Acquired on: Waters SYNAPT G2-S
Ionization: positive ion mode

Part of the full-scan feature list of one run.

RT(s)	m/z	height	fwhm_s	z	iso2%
26	98.976	9.0e2	3	-	-
57	280.097	6.0e2	14	-	-
61	98.976	1.2e3	23	-	-
63	185.043	1.4e3	4	1	-
69	365.106	5.8e2	2	-	-
71	186.996	6.3e2	3	-	-
71	104.993	6.1e2	3	-	-
72	128.954	2.7e3	5	-	-
73	98.976	9.5e2	3	-	-
75	507.122	8.7e2	2	-	-
76	508.002	1.2e3	1	-	-
76	456.586	8.8e3	5	2	-
76	384.564	3.1e3	5	2	-
76	912.165	2.4e3	5	1	20
76	489.559	1.8e3	5	2	-
76	500.548	1.3e3	4	2	-
76	405.169	1.2e3	6	1	-
76	136.062	8.0e2	5	-	-
77	428.037	4.2e3	6	1	-
77	467.577	3.1e3	5	2	-
77	478.567	2.8e3	5	2	-
77	507.117	1.5e3	3	-	-
77	511.541	9.6e2	5	-	-
77	768.121	9.6e2	5	1	-
77	303.101	8.7e2	4	-	-
77	508.004	1.4e3	4	-	-
77	447.580	7.2e2	6	1	-
77	533.525	6.3e2	4	2	-
85	280.097	6.7e2	1	-	-
88	478.567	6.9e2	1	-	-
99	768.130	7.7e2	2	-	-
99	497.540	6.0e2	2	-	-
100	136.062	7.0e2	3	-	-
101	385.564	6.4e2	4	-	-
110	479.069	1.3e3	10	2	-
110	425.586	9.9e2	20	-	-
110	103.040	8.6e2	13	-	-
110	957.128	6.9e2	4	-	-
110	508.121	6.0e2	18	-	-
110	406.172	7.4e2	5	-	-
